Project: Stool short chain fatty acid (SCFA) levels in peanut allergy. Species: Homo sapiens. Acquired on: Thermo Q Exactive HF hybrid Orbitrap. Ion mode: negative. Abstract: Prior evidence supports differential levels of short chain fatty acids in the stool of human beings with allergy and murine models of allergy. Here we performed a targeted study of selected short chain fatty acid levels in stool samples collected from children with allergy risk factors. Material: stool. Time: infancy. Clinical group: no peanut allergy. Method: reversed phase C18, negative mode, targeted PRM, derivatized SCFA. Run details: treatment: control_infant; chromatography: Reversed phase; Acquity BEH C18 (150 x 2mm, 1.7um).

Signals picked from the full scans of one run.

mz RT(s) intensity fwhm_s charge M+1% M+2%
156.924 490 1.5e4 43 - - -
261.007 490 1.4e4 2 - - -
187.934 490 1.3e4 5 - - -
155.873 490 1.3e4 5 - - -
293.885 490 1.2e4 5 - - -
154.995 490 1.1e4 3 - - -
159.981 490 1.1e4 3 - - -
180.929 490 1.1e4 4 - - -
379.922 490 1.0e4 3 - - -
200.986 490 9.3e3 4 - - -
159.893 490 8.6e3 3 - - -
187.941 490 8.2e3 3 - - -
183.027 491 1.1e4 5 - - -
185.043 491 6.7e3 3 - - -
327.128 491 1.5e4 5 - - -
211.097 491 1.3e4 8 - - -
201.906 491 1.3e4 5 - - -
371.033 491 1.2e4 4 - - -
307.891 491 1.1e4 5 - - -
213.023 491 1.0e4 4 - - -
341.155 492 2.0e4 2 - - -
296.890 492 1.8e4 69 - - -
320.891 492 1.5e4 5 - - -
324.999 492 1.4e4 3 - - -
199.097 492 1.3e4 4 - - -
324.009 492 1.1e4 2 - - -
317.951 492 1.5e4 2 - - -
283.913 492 1.2e4 69 - - -
207.976 492 1.0e4 4 - - -
305.034 492 2.0e4 5 - - -
334.025 492 1.6e4 4 - - -
263.005 492 1.4e4 3 - - -
228.960 492 1.3e4 48 - - -
301.918 492 1.3e4 7 - - -
182.988 492 2.0e4 4 - - -
436.022 492 1.9e4 4 - - -
485.183 492 1.8e4 4 - - -
325.032 492 1.7e4 4 - - -
174.914 492 1.5e4 4 - - -
361.998 492 1.5e4 4 - - -
427.859 492 1.4e4 9 - - -
313.124 493 2.1e4 3 - - -
459.158 493 1.9e4 3 - - -
401.926 493 1.9e4 3 - - -
260.078 493 1.8e4 4 - - -
263.157 493 1.8e4 4 - - -
174.996 493 1.7e4 6 - - -
357.186 493 1.6e4 4 - - -
248.900 493 1.5e4 7 - - -
175.968 493 1.4e4 2 - - -
342.948 493 1.4e4 12 - - -
362.875 493 1.3e4 5 - - -
429.985 493 1.1e4 3 - - -
343.906 493 1.9e4 64 - - -
297.901 493 1.3e4 28 - - -
400.014 493 1.3e4 4 - - -
394.891 493 1.2e4 3 - - -
401.028 493 1.9e4 4 - - -
199.058 493 1.5e4 6 - - -
199.899 493 1.5e4 69 - - -
333.035 493 1.5e4 4 - - -
327.974 493 1.1e4 56 - - -
226.918 494 2.0e4 2 - - -
241.054 494 1.5e4 18 - - -
395.909 494 1.5e4 62 - - -
160.915 494 1.3e4 2 - - -
484.180 494 2.1e4 3 - - -
290.076 494 2.0e4 3 - - -
198.922 494 1.3e4 50 - - -
434.999 494 1.1e4 3 - - -
172.097 494 1.1e4 63 - - -
180.812 494 8.3e3 3 - - -
157.050 495 1.2e4 12 - - -
220.913 495 1.4e4 7 - - -
232.764 495 1.2e4 4 - - -
155.873 495 1.2e4 4 - - -
171.027 495 1.1e4 4 - - -
229.874 495 1.1e4 62 - - -
292.909 495 1.1e4 61 - - -
160.892 495 8.7e3 10 - - -
339.127 495 8.5e3 4 - - -
325.112 495 7.4e3 3 - - -
320.977 495 1.5e4 4 - - -
321.904 495 1.0e4 10 - - -
239.123 495 9.2e3 3 - - -
209.919 495 8.8e3 60 - - -
215.092 495 8.4e3 18 - - -
166.926 495 7.3e3 31 - - -
159.893 495 6.8e3 8 - - -
254.906 495 6.6e3 3 - - -
174.914 495 1.6e4 3 - - -
247.924 495 1.6e4 60 - - -
343.867 495 1.3e4 60 - - -
403.879 495 1.2e4 3 - - -
291.884 495 1.2e4 59 - - -
163.941 495 7.3e3 48 - - -
234.934 495 7.2e3 7 - - -
366.875 495 6.5e3 3 - - -
248.887 495 6.1e3 8 - - -
173.045 495 5.8e3 2 - - -
241.108 495 5.4e3 3 - - -
156.915 495 5.2e3 2 - - -
297.080 495 5.1e3 2 - - -
277.877 496 1.2e4 61 - - -
250.145 496 1.1e4 60 - - -
183.027 496 8.6e3 40 - - -
391.897 496 8.0e3 3 - - -
188.933 496 7.6e3 28 - - -
210.937 496 6.4e3 42 - - -
321.192 496 5.0e3 4 - - -
246.936 496 1.5e4 63 - - -
249.905 496 7.6e3 59 - - -
162.912 496 5.9e3 11 - - -
217.108 496 4.9e3 2 - - -
168.029 496 8.5e3 21 - - -
389.892 496 6.4e3 10 - - -
365.889 496 5.2e3 2 - - -
174.997 497 1.2e4 2 - - -
181.016 497 7.5e3 4 - - -
437.849 497 6.8e3 60 - - -
385.939 497 6.2e3 33 - - -
249.935 497 5.9e3 14 - - -
324.882 497 8.6e3 60 - - -
235.992 497 7.8e3 4 - - -
390.875 497 7.3e3 59 - - -
314.924 497 6.1e3 4 - - -
263.890 497 5.1e3 3 - - -
224.883 498 7.5e3 43 - - -
222.911 498 6.1e3 24 - - -
488.829 498 5.7e3 6 - - -
174.914 498 1.4e4 6 - - -
267.887 498 5.8e3 9 - - -
207.877 498 4.8e3 7 - - -
265.890 498 1.7e4 61 - - -
224.913 498 6.5e3 6 - - -
340.203 498 5.6e3 1 - - -
294.885 498 6.9e3 59 - - -
402.899 498 5.5e3 6 - - -
280.058 499 8.2e3 3 - - -
210.983 499 6.0e3 60 - - -
174.998 499 1.1e4 3 - - -
320.886 499 5.7e3 5 - - -
297.117 499 1.6e4 6 - - -
355.122 499 5.1e3 6 - - -
392.870 499 5.0e3 14 - - -
314.115 499 4.9e3 5 - - -
485.222 500 6.5e3 2 - - -
391.045 500 5.0e3 8 - - -
235.861 500 1.0e4 7 - - -
299.027 500 7.7e3 2 - - -
325.094 500 7.4e3 2 - - -
190.904 500 7.3e3 32 - - -
171.831 500 6.5e3 7 - - -
229.144 500 6.5e3 6 - - -
204.966 500 5.7e3 5 - - -
312.936 500 4.8e3 2 - - -
210.950 500 6.4e3 3 - - -
316.897 500 5.8e3 8 - - -
305.918 501 7.8e3 59 - - -
309.870 501 6.8e3 56 - - -
345.864 501 5.1e3 5 - - -
432.866 501 5.0e3 6 - - -
323.057 501 2.2e4 8 - - -
253.955 501 1.4e4 63 - - -
275.906 501 8.0e3 37 - - -
215.128 501 5.2e3 10 - - -
309.880 501 1.3e4 60 - - -
430.929 501 5.4e3 31 - - -
171.831 502 6.1e3 5 - - -
384.885 502 4.8e3 5 - - -
201.076 502 4.7e3 4 - - -
190.888 502 7.1e3 49 - - -
358.861 502 6.1e3 9 - - -
377.867 502 6.2e3 6 - - -
225.167 502 5.6e3 6 - - -
174.996 502 1.4e4 12 - - -
257.065 502 1.1e4 8 - - -
235.990 502 1.0e4 13 - - -
425.126 502 1.0e4 13 - - -
248.909 502 8.3e3 50 - - -
181.016 502 8.2e3 13 - - -
179.902 502 6.6e3 19 - - -
468.897 502 5.5e3 11 - - -
268.869 502 5.0e3 7 - - -
367.907 502 4.9e3 2 - - -
291.875 503 5.7e3 2 - - -
314.924 503 5.5e3 7 - - -
320.904 503 9.1e3 49 - - -
255.033 503 5.0e3 7 - - -
237.897 503 6.1e3 35 - - -
321.192 503 5.4e3 9 - - -
188.887 503 5.1e3 18 - - -
157.086 503 5.0e3 4 - - -
433.128 503 4.9e3 6 - - -
341.107 504 1.0e4 12 - - -
261.059 504 9.1e3 5 - - -
229.144 504 5.9e3 12 - - -
207.051 504 5.5e3 10 - - -
161.045 504 5.2e3 2 - - -
186.939 504 5.6e3 8 - - -
384.885 504 4.7e3 3 - - -
257.140 505 1.2e4 7 - - -
356.162 505 6.9e3 5 - - -
316.198 505 6.6e3 2 - - -
373.905 505 5.5e3 5 - - -
356.831 505 6.6e3 38 - - -
207.066 505 1.0e4 10 - - -
225.915 505 6.9e3 58 - - -
156.915 505 4.8e3 9 - - -
385.976 506 1.4e4 3 - - -
237.924 506 5.3e3 24 - - -
402.899 506 4.8e3 2 - - -
387.115 506 4.8e3 3 - - -
159.893 506 5.9e3 32 - - -
180.930 506 7.6e3 7 - - -
365.889 506 6.0e3 4 - - -
174.914 507 1.3e4 4 - - -
259.155 507 1.1e4 5 - - -
235.862 507 9.1e3 4 - - -
325.112 507 8.6e3 12 - - -
273.923 507 6.4e3 25 - - -
168.835 507 5.4e3 29 - - -
288.901 507 6.0e3 23 - - -
386.863 507 5.6e3 38 - - -
209.833 507 1.3e4 59 - - -
175.968 507 9.8e3 58 - - -
316.906 507 8.0e3 20 - - -
358.178 507 6.1e3 9 - - -
266.910 507 5.5e3 45 - - -
417.117 507 4.9e3 2 - - -
200.129 507 4.8e3 3 - - -
330.899 508 1.5e4 60 - - -
154.995 508 9.4e3 61 - - -
242.875 508 8.1e3 12 - - -
240.911 508 6.3e3 54 - - -
226.900 508 5.3e3 5 - - -
204.966 508 5.1e3 8 - - -
433.837 508 4.9e3 14 - - -
171.831 508 6.5e3 3 - - -
259.014 508 4.8e3 2 - - -
224.913 508 5.3e3 4 - - -
180.930 509 7.3e3 2 - - -
187.941 509 7.3e3 60 - - -
292.871 509 5.9e3 31 - - -
286.912 509 4.9e3 2 - - -
411.146 509 1.9e4 5 - - -
353.143 509 1.2e4 5 - - -
323.901 509 7.6e3 60 - - -
160.841 509 6.7e3 24 - - -
306.073 509 1.8e4 3 - - -
187.873 509 7.1e3 59 - - -
345.171 509 6.5e3 6 - - -
417.925 509 6.0e3 13 - - -
271.155 509 5.2e3 6 - - -
444.891 509 5.1e3 14 - - -
212.910 509 5.1e3 3 - - -
391.177 510 5.5e3 5 - - -
271.119 510 5.1e3 11 - - -
171.831 510 5.7e3 2 - - -
412.150 510 4.7e3 2 - - -
363.095 510 1.9e4 3 - - -
336.076 510 1.2e4 3 - - -
207.051 510 5.9e3 8 - - -
371.117 510 5.4e3 3 - - -
229.072 510 4.8e3 13 - - -
171.019 510 4.8e3 3 - - -
173.045 510 4.8e3 2 - - -
299.132 510 4.8e3 4 - - -
156.066 511 6.0e3 8 - - -
355.195 511 5.4e3 15 - - -
180.923 511 5.3e3 12 - - -
261.892 511 8.3e3 59 - - -
180.929 511 7.6e3 9 - - -
243.160 511 7.1e3 12 - - -
187.014 511 5.4e3 5 - - -
171.831 511 6.3e3 1 - - -
162.912 511 5.4e3 25 - - -
215.926 511 5.2e3 2 - - -
462.880 511 5.4e3 18 - - -
488.829 511 5.1e3 8 - - -
385.880 512 5.2e3 8 - - -
154.923 512 1.0e4 29 - - -
365.889 512 7.1e3 17 - - -
306.938 512 5.2e3 18 - - -
171.831 512 6.0e3 2 - - -
196.894 512 5.7e3 13 - - -
301.918 513 1.4e4 60 - - -
235.861 513 9.7e3 9 - - -
337.889 513 6.6e3 54 - - -
287.906 513 6.4e3 59 - - -
224.913 513 4.9e3 14 - - -
172.830 513 4.8e3 6 - - -
331.155 513 8.5e3 9 - - -
165.894 513 8.4e3 59 - - -
345.902 513 5.9e3 47 - - -
351.901 513 5.5e3 11 - - -
255.822 515 1.0e4 59 - - -
362.903 515 4.9e3 9 - - -
286.912 515 4.8e3 1 - - -
197.081 515 5.0e3 5 - - -
204.966 515 5.2e3 11 - - -
242.875 516 8.5e3 8 - - -
411.855 516 5.1e3 9 - - -
163.897 516 2.1e4 60 - - -
169.833 516 1.7e4 58 - - -
297.117 516 1.5e4 6 - - -
267.909 516 8.5e3 59 - - -
171.831 516 6.4e3 7 - - -
389.892 516 5.4e3 14 - - -
432.866 516 4.9e3 3 - - -
197.923 516 1.8e4 64 - - -
255.124 516 1.3e4 11 - - -
345.864 516 4.9e3 15 - - -
193.926 516 4.8e3 4 - - -
241.882 516 1.4e4 61 - - -
265.911 517 1.7e4 62 - - -
174.914 517 1.4e4 9 - - -
299.096 517 7.2e3 14 - - -
169.050 517 5.0e3 8 - - -
271.155 517 6.1e3 11 - - -
213.113 517 8.3e3 10 - - -
402.899 517 4.7e3 9 - - -
255.033 518 6.1e3 15 - - -
371.117 518 4.7e3 5 - - -
353.143 518 1.1e4 7 - - -
390.902 519 6.1e3 35 - - -
187.061 519 4.9e3 11 - - -
273.919 519 1.2e4 38 - - -
179.981 519 5.9e3 27 - - -
335.897 519 5.0e3 6 - - -
207.051 519 4.8e3 9 - - -
312.936 519 4.7e3 3 - - -
222.899 519 5.1e3 4 - - -
359.171 519 5.0e3 2 - - -
367.907 519 4.7e3 3 - - -
468.897 520 5.7e3 16 - - -
204.956 520 6.1e3 9 - - -
269.056 520 4.8e3 4 - - -
447.222 520 1.1e4 13 - - -
247.074 520 7.7e3 15 - - -
288.915 520 5.0e3 2 - - -
171.831 520 7.4e3 6 - - -
235.990 521 9.6e3 10 - - -
373.091 521 8.6e3 2 - - -
181.016 521 8.3e3 9 - - -
280.089 521 5.9e3 14 - - -
295.882 521 5.3e3 26 - - -
257.819 521 1.0e4 60 - - -
369.861 521 6.6e3 38 - - -
310.161 521 7.8e3 2 - - -
174.996 522 1.4e4 9 - - -
167.107 522 1.3e4 14 - - -
314.924 522 6.5e3 3 - - -
283.101 522 6.2e3 10 - - -
297.898 522 5.5e3 1 - - -
269.140 522 5.4e3 14 - - -
241.132 522 5.9e3 2 - - -
316.897 522 5.8e3 32 - - -
202.918 522 5.2e3 17 - - -
350.859 522 5.0e3 3 - - -
380.237 523 1.6e4 12 - - -
358.861 523 5.2e3 22 - - -
360.858 523 5.0e3 11 - - -
160.841 523 4.9e3 8 - - -
433.128 523 4.9e3 9 - - -
180.930 523 7.4e3 9 - - -
409.131 523 5.7e3 10 - - -
351.901 523 5.4e3 14 - - -
170.832 524 8.4e3 59 - - -
179.902 524 5.8e3 22 - - -
258.107 524 5.7e3 5 - - -
252.884 524 5.6e3 16 - - -
299.149 524 1.0e4 61 - - -
377.867 524 6.0e3 36 - - -
320.871 524 4.8e3 21 - - -
293.885 525 1.5e4 62 - - -
174.914 525 1.4e4 7 - - -
235.862 525 9.4e3 6 - - -
156.895 525 8.4e3 60 - - -
325.901 525 9.5e3 62 - - -
469.227 525 7.4e3 3 - - -
411.855 525 5.9e3 22 - - -
198.093 525 1.9e4 3 - - -
341.056 525 5.9e3 11 - - -
157.086 525 4.8e3 9 - - -
363.870 525 7.1e3 21 - - -
341.161 525 6.2e3 8 - - -
187.061 525 4.9e3 6 - - -
171.831 526 7.3e3 6 - - -
181.086 526 5.1e3 6 - - -
190.947 526 9.6e3 60 - - -
268.869 526 5.6e3 7 - - -
273.924 526 4.9e3 8 - - -
242.875 526 7.2e3 6 - - -
237.924 526 5.0e3 10 - - -
384.885 527 6.2e3 19 - - -
282.954 527 5.9e3 38 - - -
314.924 527 5.2e3 7 - - -
169.050 527 5.1e3 4 - - -
425.162 527 9.0e3 7 - - -
